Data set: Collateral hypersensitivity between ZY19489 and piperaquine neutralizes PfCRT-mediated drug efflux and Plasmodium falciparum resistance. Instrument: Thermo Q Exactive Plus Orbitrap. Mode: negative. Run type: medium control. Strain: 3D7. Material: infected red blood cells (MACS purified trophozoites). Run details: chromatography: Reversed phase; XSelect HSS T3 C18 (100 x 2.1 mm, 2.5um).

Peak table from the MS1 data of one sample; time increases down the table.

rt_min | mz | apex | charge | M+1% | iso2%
7.70 | 236.800 | 2.1e5 | - | - | -
7.70 | 232.802 | 1.4e5 | - | - | -
7.70 | 234.799 | 1.3e5 | - | - | -
7.70 | 180.860 | 1.2e5 | - | - | -
7.70 | 178.859 | 9.7e4 | - | - | -
7.70 | 236.804 | 9.1e4 | - | - | -
7.71 | 230.801 | 1.5e5 | - | - | -
7.71 | 233.800 | 1.5e5 | - | - | -
7.71 | 231.803 | 1.4e5 | - | - | -
7.71 | 228.804 | 1.4e5 | - | - | -
7.71 | 173.057 | 1.4e5 | - | - | -
7.71 | 233.803 | 9.0e4 | - | - | -
7.71 | 235.800 | 8.8e4 | - | - | -
7.71 | 238.802 | 8.7e4 | - | - | -
7.71 | 177.860 | 7.4e4 | - | - | -
7.71 | 174.861 | 7.3e4 | - | - | -
7.71 | 238.797 | 7.0e4 | - | - | -
7.87 | 149.047 | 7.3e4 | - | - | -
7.90 | 267.012 | 1.4e5 | - | - | -
7.99 | 209.059 | 1.2e5 | - | - | -
7.99 | 194.095 | 1.2e5 | - | - | -
8.00 | 149.047 | 8.7e4 | - | - | -
8.01 | 272.156 | 1.5e5 | 1 | 13 | 56
8.01 | 248.143 | 7.1e4 | - | - | -
8.02 | 260.155 | 3.9e5 | 1 | 15 | -
8.02 | 264.137 | 1.8e5 | - | - | -
8.03 | 186.114 | 1.6e5 | - | - | -
8.03 | 262.122 | 1.4e5 | 1 | 15 | 31
8.03 | 200.129 | 1.1e5 | - | - | -
8.03 | 148.864 | 8.8e4 | - | - | -
8.03 | 319.241 | 6.6e4 | - | - | -
8.03 | 195.043 | 6.3e4 | - | - | -
8.04 | 173.082 | 5.1e5 | - | - | -
8.04 | 131.035 | 5.0e5 | - | - | -
8.04 | 129.056 | 2.9e5 | - | - | -
8.04 | 144.870 | 2.8e5 | - | - | -
8.04 | 146.867 | 2.6e5 | - | - | -
8.04 | 266.134 | 6.3e4 | - | - | -
8.05 | 164.072 | 4.7e5 | - | - | -
8.05 | 129.032 | 2.5e5 | - | - | -
8.05 | 291.210 | 8.2e4 | - | - | -
8.07 | 116.072 | 7.2e5 | - | - | -
8.07 | 257.928 | 1.0e5 | - | - | -
8.08 | 112.986 | 4.0e5 | - | - | -
8.08 | 158.082 | 3.9e5 | 1 | 9 | -
8.08 | 400.946 | 1.6e5 | - | - | -
8.08 | 221.951 | 1.5e5 | - | - | -
8.08 | 164.015 | 1.3e5 | - | - | -
8.08 | 88.004 | 1.0e5 | - | - | -
8.09 | 144.067 | 7.3e5 | - | - | -
8.09 | 187.098 | 5.9e5 | 1 | 12 | -
8.09 | 114.056 | 5.1e5 | - | - | -
8.09 | 142.051 | 5.0e5 | - | - | -
8.09 | 159.066 | 4.5e5 | - | - | -
8.09 | 201.113 | 1.5e5 | - | - | -
8.09 | 164.008 | 1.4e5 | - | - | -
8.09 | 200.969 | 1.2e5 | - | - | -
8.09 | 137.024 | 1.1e5 | - | - | -
8.09 | 223.075 | 7.9e4 | - | - | -
8.09 | 143.035 | 6.6e4 | - | - | -
8.10 | 145.051 | 6.0e5 | 1 | 6 | -
8.10 | 131.035 | 5.0e5 | - | - | -
8.10 | 129.056 | 2.4e5 | - | - | -
8.10 | 105.019 | 1.2e5 | - | - | -
8.10 | 237.936 | 7.9e4 | - | - | -
8.10 | 163.040 | 6.1e4 | - | - | -
8.11 | 102.020 | 1.7e5 | - | - | -
8.11 | 128.242 | 1.6e5 | - | - | -
8.11 | 119.035 | 1.4e5 | - | - | -
8.12 | 94.981 | 2.0e5 | - | - | -
8.12 | 146.046 | 1.4e5 | - | - | -
8.12 | 156.067 | 1.3e5 | - | - | -
8.13 | 96.970 | 6.1e5 | - | - | -
8.13 | 185.994 | 5.8e5 | 1 | 5 | 36
8.13 | 126.020 | 4.3e5 | - | - | -
8.13 | 139.015 | 4.2e5 | - | - | -
8.13 | 103.040 | 3.4e5 | - | - | -
8.13 | 111.020 | 3.4e5 | - | - | -
8.13 | 115.040 | 3.3e5 | - | - | -
8.13 | 158.046 | 2.1e5 | - | - | -
8.13 | 98.025 | 1.9e5 | - | - | -
8.13 | 128.243 | 1.5e5 | - | - | -
8.13 | 165.009 | 1.3e5 | - | - | -
8.13 | 118.051 | 1.2e5 | - | - | -
8.13 | 171.066 | 1.1e5 | - | - | -
8.13 | 149.047 | 1.1e5 | - | - | -
8.13 | 101.025 | 1.1e5 | - | - | -
8.13 | 185.082 | 8.5e4 | - | - | -
8.13 | 180.007 | 7.7e4 | - | - | -
8.13 | 215.129 | 7.0e4 | - | - | -
8.13 | 122.025 | 6.6e4 | - | - | -
8.14 | 159.103 | 7.6e5 | - | - | -
8.14 | 127.829 | 2.9e5 | - | - | -
8.15 | 226.012 | 3.4e5 | - | - | -
8.15 | 128.052 | 3.0e5 | - | - | -
8.15 | 279.060 | 1.3e5 | - | - | -
8.16 | 134.895 | 4.3e5 | - | - | -
8.16 | 136.892 | 1.5e5 | - | - | -
8.16 | 112.041 | 7.4e4 | - | - | -
8.17 | 197.808 | 6.7e5 | - | - | -
8.17 | 88.040 | 2.7e5 | - | - | -
8.19 | 210.039 | 1.7e5 | - | - | -
8.19 | 131.071 | 1.4e5 | - | - | -
8.19 | 169.062 | 7.1e4 | - | - | -
8.20 | 134.047 | 4.2e5 | 1 | 13 | -
8.20 | 202.095 | 3.9e5 | 1 | 9 | -
8.20 | 115.040 | 3.7e5 | - | - | -
8.20 | 137.024 | 1.0e5 | - | - | -
8.20 | 148.044 | 9.2e4 | - | - | -
8.21 | 117.056 | 1.7e5 | - | - | -
8.21 | 137.969 | 1.5e5 | - | - | -
8.21 | 115.060 | 6.6e4 | - | - | -
8.22 | 183.974 | 5.6e5 | - | - | -
8.22 | 283.265 | 3.0e5 | 1 | 19 | -
8.25 | 154.928 | 2.4e5 | - | - | -
8.25 | 112.052 | 1.0e5 | - | - | -
8.26 | 165.042 | 9.0e4 | - | - | -
8.27 | 149.047 | 1.8e5 | - | - | -
8.27 | 281.249 | 1.4e5 | - | - | -
8.27 | 239.078 | 8.6e4 | - | - | -
8.28 | 96.970 | 6.8e5 | - | - | -
8.28 | 269.213 | 6.7e4 | - | - | -
8.29 | 139.015 | 5.3e5 | 1 | 6 | -
8.38 | 239.129 | 1.5e5 | - | - | -
8.39 | 199.134 | 1.1e5 | - | - | -
8.39 | 192.959 | 7.1e4 | - | - | -
8.44 | 239.129 | 1.4e5 | - | - | -
8.44 | 213.186 | 7.8e4 | - | - | -
8.44 | 195.043 | 7.2e4 | - | - | -
8.45 | 116.973 | 2.4e5 | - | - | -
8.46 | 140.994 | 1.0e5 | - | - | -
8.50 | 243.010 | 1.2e5 | - | - | -
8.50 | 118.970 | 7.9e4 | - | - | -
8.50 | 209.059 | 7.8e4 | - | - | -
8.51 | 152.019 | 1.7e5 | - | - | -
8.51 | 211.075 | 6.6e4 | - | - | -
8.54 | 153.016 | 2.3e5 | - | - | -
8.55 | 233.155 | 5.1e5 | - | - | -
8.55 | 103.040 | 4.9e5 | - | - | -
8.55 | 155.108 | 3.7e5 | - | - | -
8.55 | 135.045 | 3.5e5 | - | - | -
8.56 | 112.986 | 3.5e5 | - | - | -
8.56 | 239.129 | 1.5e5 | - | - | -
8.56 | 197.004 | 9.8e4 | - | - | -
8.58 | 176.037 | 1.0e5 | - | - | -
8.59 | 250.145 | 1.1e5 | - | - | -
8.60 | 149.047 | 1.3e5 | - | - | -
8.62 | 219.143 | 6.2e4 | - | - | -
8.63 | 185.119 | 1.2e5 | - | - | -
8.63 | 194.095 | 9.2e4 | - | - | -
8.65 | 150.056 | 1.1e5 | - | - | -
8.65 | 114.896 | 9.9e4 | - | - | -
8.66 | 175.098 | 8.1e4 | - | - | -
8.66 | 219.143 | 7.2e4 | - | - | -
8.68 | 172.106 | 1.2e5 | - | - | -
8.68 | 116.894 | 1.0e5 | - | - | -
8.68 | 289.995 | 8.9e4 | - | - | -
8.69 | 173.118 | 6.4e4 | - | - | -
8.70 | 203.083 | 5.8e5 | 1 | 13 | -
8.71 | 199.171 | 1.2e5 | - | - | -
8.71 | 241.218 | 8.1e4 | 1 | 17 | -
8.72 | 234.158 | 8.5e4 | - | - | -
8.72 | 255.172 | 7.6e4 | - | - | -
8.80 | 159.030 | 9.8e4 | - | - | -
8.85 | 223.020 | 2.6e5 | - | - | -
8.86 | 178.973 | 8.2e4 | - | - | -
8.87 | 138.020 | 8.4e4 | - | - | -
8.88 | 305.023 | 6.6e4 | - | - | -
8.91 | 127.001 | 3.7e5 | - | - | -
8.91 | 185.155 | 1.5e5 | 1 | 15 | -
8.91 | 122.033 | 8.3e4 | - | - | -
8.92 | 151.023 | 7.8e4 | - | - | -
8.92 | 171.028 | 6.5e4 | - | - | -
8.95 | 175.042 | 8.4e4 | - | - | -
8.96 | 209.005 | 1.2e5 | - | - | -
8.98 | 211.134 | 6.7e4 | - | - | -
9.01 | 85.029 | 1.3e5 | - | - | -
9.01 | 228.994 | 6.8e4 | - | - | -
9.07 | 100.041 | 1.6e5 | - | - | -
9.13 | 272.187 | 1.2e5 | - | - | -
9.13 | 116.929 | 8.8e4 | - | - | -
9.14 | 129.092 | 3.8e5 | 1 | 12 | -
9.15 | 156.103 | 5.2e5 | - | - | -
9.16 | 227.202 | 1.9e5 | - | - | -
9.16 | 149.047 | 1.0e5 | - | - | -
9.17 | 202.988 | 1.8e5 | - | - | -
9.17 | 140.108 | 9.1e4 | - | - | -
9.18 | 218.140 | 7.3e5 | - | - | -
9.18 | 155.002 | 6.7e5 | - | - | -
9.18 | 105.017 | 1.2e5 | - | - | -
9.18 | 130.944 | 6.3e4 | - | - | -
9.19 | 172.143 | 1.0e5 | - | - | -
9.21 | 142.020 | 2.1e5 | - | - | -
9.21 | 160.936 | 1.1e5 | - | - | -
9.23 | 169.048 | 8.7e4 | - | - | -
9.23 | 299.006 | 8.6e4 | - | - | -
9.23 | 275.187 | 8.1e4 | 1 | 18 | -
9.24 | 217.003 | 7.4e5 | - | - | -
9.24 | 212.166 | 1.5e5 | - | - | -
9.25 | 142.095 | 8.3e4 | - | - | -
9.28 | 119.947 | 1.3e5 | - | - | -
9.28 | 219.143 | 7.9e4 | - | - | -
9.31 | 149.047 | 1.0e5 | - | - | -
9.38 | 159.965 | 1.4e5 | - | - | -
9.39 | 114.056 | 4.9e5 | - | - | -
9.40 | 245.984 | 2.3e5 | - | - | -
9.40 | 161.914 | 1.9e5 | - | - | -
9.40 | 254.136 | 1.1e5 | 1 | 9 | -
9.42 | 101.061 | 1.5e5 | - | - | -
9.43 | 225.927 | 4.5e5 | - | - | -
9.43 | 231.944 | 2.2e5 | - | - | -
9.43 | 222.952 | 8.0e4 | - | - | -
9.44 | 243.899 | 2.2e5 | - | - | -
9.44 | 245.895 | 8.5e4 | - | - | -
9.45 | 209.949 | 1.1e5 | - | - | -
9.46 | 316.921 | 6.2e4 | - | - | -
9.48 | 219.978 | 1.5e5 | - | - | -
9.49 | 143.992 | 5.8e5 | 1 | 3 | -
9.50 | 326.194 | 3.2e5 | 1 | 12 | -
9.50 | 119.947 | 1.0e5 | - | - | -
9.62 | 217.003 | 6.8e5 | - | - | -
9.68 | 157.087 | 5.0e5 | - | - | -
9.69 | 171.103 | 7.2e5 | - | - | -
9.69 | 217.003 | 7.1e5 | - | - | -
9.73 | 171.103 | 7.4e5 | - | - | -
9.92 | 136.041 | 1.0e5 | - | - | -
9.96 | 157.087 | 5.3e5 | - | - | -
10.07 | 218.140 | 5.6e5 | - | - | -
10.11 | 171.139 | 6.6e5 | - | - | -
10.12 | 280.177 | 7.7e4 | 1 | 14 | -
10.16 | 308.209 | 6.5e4 | - | - | -
10.16 | 175.042 | 6.2e4 | - | - | -
10.21 | 157.087 | 5.2e5 | - | - | -
10.28 | 144.046 | 3.1e5 | - | - | -
10.28 | 326.234 | 9.7e4 | - | - | -
10.30 | 157.087 | 5.5e5 | - | - | -
10.31 | 171.139 | 6.6e5 | - | - | -
10.31 | 182.989 | 4.3e5 | - | - | -
10.45 | 157.087 | 5.7e5 | - | - | -
10.47 | 171.139 | 6.2e5 | - | - | -
10.58 | 157.087 | 6.2e5 | - | - | -
10.58 | 182.989 | 5.1e5 | - | - | -
10.58 | 156.103 | 4.0e5 | - | - | -
10.59 | 171.139 | 6.8e5 | - | - | -
10.61 | 182.989 | 4.5e5 | - | - | -
10.62 | 155.072 | 5.1e5 | - | - | -
10.65 | 322.188 | 8.7e4 | - | - | -
10.65 | 306.193 | 6.9e4 | 1 | 17 | -
10.66 | 155.072 | 5.2e5 | - | - | -
10.66 | 274.203 | 1.5e5 | - | - | -
10.66 | 239.129 | 1.2e5 | - | - | -
10.66 | 342.229 | 8.8e4 | 1 | 19 | -
10.67 | 157.087 | 6.4e5 | - | - | -
10.72 | 242.177 | 7.8e4 | - | - | -
10.81 | 187.098 | 1.1e5 | - | - | -
10.95 | 155.072 | 4.9e5 | - | - | -
11.03 | 155.072 | 5.0e5 | - | - | -
11.03 | 182.989 | 3.9e5 | - | - | -
11.11 | 110.958 | 1.4e5 | - | - | -
11.13 | 157.087 | 6.1e5 | - | - | -
11.13 | 305.024 | 7.5e4 | - | - | -
11.18 | 223.020 | 2.4e5 | - | - | -
11.29 | 206.032 | 6.7e4 | - | - | -
11.33 | 153.031 | 8.0e4 | - | - | -
11.36 | 145.051 | 8.3e4 | - | - | -
11.38 | 171.067 | 1.9e5 | 1 | 8 | -
11.38 | 185.043 | 6.2e4 | - | - | -
11.39 | 172.901 | 9.2e4 | - | - | -
11.40 | 174.899 | 9.1e4 | - | - | -
11.41 | 157.087 | 6.2e5 | - | - | -
11.41 | 177.041 | 2.7e5 | 1 | 7 | -
11.41 | 196.843 | 9.8e4 | - | - | -
11.41 | 126.905 | 8.9e4 | - | - | -
11.41 | 198.840 | 6.5e4 | - | - | -
11.45 | 160.936 | 1.6e5 | - | - | -
11.46 | 210.150 | 2.3e5 | 1 | 14 | -
11.46 | 209.005 | 9.2e4 | - | - | -
11.48 | 344.245 | 8.4e4 | 1 | 18 | -
11.49 | 299.007 | 5.4e5 | 1 | 10 | -
11.49 | 381.010 | 1.0e5 | 1 | 12 | -
11.50 | 201.026 | 1.5e5 | 1 | 16 | 17
11.50 | 270.975 | 6.2e4 | - | - | -
11.53 | 220.996 | 1.1e5 | - | - | -
11.53 | 203.983 | 1.1e5 | - | - | -
11.53 | 360.978 | 9.4e4 | 1 | 11 | -
11.54 | 374.993 | 2.3e5 | - | - | -
11.54 | 192.959 | 1.3e5 | - | - | -
11.55 | 188.972 | 1.3e5 | - | - | -
11.56 | 284.991 | 2.6e5 | - | - | -
11.57 | 234.976 | 1.0e5 | - | - | -
11.65 | 171.103 | 7.7e5 | - | - | -
11.65 | 157.087 | 6.0e5 | - | - | -
11.71 | 219.088 | 2.6e5 | - | - | -
11.81 | 117.020 | 1.7e5 | - | - | -
11.95 | 211.056 | 8.6e4 | - | - | -
12.01 | 172.098 | 6.6e5 | - | - | -
12.01 | 157.087 | 6.4e5 | - | - | -
12.01 | 171.139 | 5.3e5 | - | - | -
12.01 | 209.059 | 2.6e5 | - | - | -
12.01 | 254.081 | 1.5e5 | 1 | 11 | 35
12.02 | 127.002 | 2.5e5 | - | - | -
12.05 | 262.130 | 6.3e4 | - | - | -
12.06 | 116.036 | 2.6e5 | - | - | -
12.13 | 219.088 | 4.7e5 | - | - | -
12.15 | 157.087 | 6.2e5 | - | - | -
12.15 | 126.953 | 3.0e5 | - | - | -
12.25 | 157.087 | 6.7e5 | - | - | -
12.25 | 173.082 | 5.7e5 | - | - | -
12.27 | 155.072 | 5.3e5 | - | - | -
12.37 | 157.087 | 6.8e5 | - | - | -
12.38 | 147.067 | 3.4e5 | 1 | 6 | -
12.41 | 232.119 | 3.5e5 | - | - | -
12.41 | 205.072 | 6.3e4 | - | - | -
12.46 | 153.016 | 1.0e5 | - | - | -
12.46 | 152.019 | 7.8e4 | - | - | -
12.48 | 172.041 | 2.7e5 | 1 | 13 | -
12.49 | 110.025 | 6.7e4 | - | - | -
12.52 | 157.087 | 7.7e5 | - | - | -
12.52 | 141.056 | 6.6e5 | - | - | -
12.52 | 246.135 | 8.6e4 | - | - | -
12.53 | 177.041 | 4.5e5 | 1 | 6 | -
12.55 | 177.077 | 1.0e5 | - | - | -
12.60 | 157.087 | 7.2e5 | - | - | -
12.60 | 183.028 | 1.1e5 | - | - | -
12.61 | 204.124 | 7.9e4 | - | - | -
12.67 | 219.144 | 1.2e5 | - | - | -
12.68 | 219.088 | 1.9e5 | - | - | -
12.68 | 246.171 | 1.8e5 | - | - | -
12.71 | 207.049 | 8.9e4 | - | - | -
12.76 | 115.004 | 1.1e5 | - | - | -
12.80 | 168.067 | 3.3e5 | 1 | 9 | -
12.80 | 195.027 | 1.0e5 | - | - | -
12.81 | 157.087 | 7.6e5 | - | - | -
12.81 | 169.049 | 6.7e5 | - | - | -
12.81 | 155.072 | 5.9e5 | - | - | -
12.81 | 245.035 | 1.5e5 | - | - | -
12.81 | 131.035 | 1.3e5 | - | - | -
12.81 | 200.166 | 1.3e5 | 1 | 13 | -
12.85 | 155.033 | 7.7e4 | - | - | -
12.86 | 159.030 | 1.5e5 | - | - | -
12.87 | 251.052 | 7.1e4 | - | - | -
12.89 | 220.027 | 8.2e4 | - | - | -
12.91 | 194.031 | 1.0e5 | 1 | 13 | -
12.91 | 238.038 | 7.2e4 | - | - | -
12.92 | 157.087 | 7.6e5 | - | - | -
12.92 | 143.108 | 5.4e5 | - | - | -
12.92 | 151.020 | 8.6e4 | - | - | -
12.93 | 161.046 | 6.6e4 | - | - | -
12.96 | 147.030 | 2.1e5 | - | - | -
12.96 | 150.024 | 6.3e4 | - | - | -
12.97 | 174.114 | 1.1e5 | - | - | -
12.97 | 345.121 | 6.5e4 | - | - | -
13.08 | 133.015 | 3.2e5 | 1 | 5 | -
13.09 | 199.109 | 1.1e5 | 1 | 12 | -
13.11 | 157.087 | 7.2e5 | - | - | -
13.13 | 187.062 | 3.5e5 | 1 | 11 | -
13.17 | 157.087 | 7.6e5 | - | - | -
13.17 | 155.072 | 5.9e5 | - | - | -
13.17 | 172.098 | 5.4e5 | - | - | -
13.18 | 145.051 | 7.3e5 | 1 | 8 | -
13.18 | 234.135 | 9.1e4 | - | - | -
13.22 | 292.096 | 8.0e4 | 1 | 20 | 32
13.23 | 173.046 | 1.1e5 | - | - | -
13.23 | 189.077 | 9.2e4 | - | - | -
13.27 | 235.073 | 4.4e5 | 1 | 11 | -
13.28 | 154.015 | 3.9e5 | 1 | 6 | -
13.28 | 160.025 | 1.2e5 | - | - | -
13.28 | 165.039 | 6.1e4 | - | - | -
13.30 | 303.230 | 6.8e4 | - | - | -
13.33 | 157.087 | 7.3e5 | - | - | -
13.33 | 243.081 | 5.3e5 | 1 | 11 | 4
13.33 | 202.109 | 1.0e5 | - | - | -
13.33 | 147.067 | 8.8e4 | - | - | -
13.39 | 300.100 | 1.4e5 | 1 | 16 | -
13.39 | 258.208 | 9.1e4 | - | - | -
13.40 | 131.035 | 2.2e5 | - | - | -
13.40 | 112.041 | 2.1e5 | 1 | 6 | -
13.41 | 218.065 | 2.1e5 | - | - | -
13.41 | 217.069 | 9.6e4 | - | - | -
13.47 | 145.087 | 5.7e5 | - | - | -
13.48 | 117.056 | 3.0e5 | 1 | 5 | -
13.49 | 155.072 | 5.7e5 | - | - | -
13.50 | 171.067 | 2.4e5 | 1 | 10 | -
13.50 | 270.089 | 7.8e4 | - | - | -
13.51 | 226.099 | 7.0e4 | - | - | -
13.51 | 165.039 | 6.2e4 | - | - | -
13.52 | 188.093 | 7.3e4 | - | - | -
13.53 | 161.046 | 3.4e5 | 1 | 7 | -
13.55 | 228.197 | 3.3e5 | - | - | -
13.55 | 151.023 | 7.7e4 | - | - | -
13.56 | 112.986 | 5.6e5 | - | - | -
13.59 | 154.088 | 2.5e5 | 1 | 9 | -
13.61 | 165.039 | 6.7e4 | - | - | -
13.69 | 219.088 | 1.6e5 | - | - | -
13.69 | 207.015 | 7.5e4 | - | - | -
13.70 | 145.051 | 5.2e5 | 1 | 7 | -
13.70 | 175.025 | 8.4e4 | - | - | -
13.71 | 153.056 | 9.2e4 | - | - | -
13.71 | 197.082 | 8.0e4 | - | - | -
13.73 | 179.020 | 8.5e4 | - | - | -
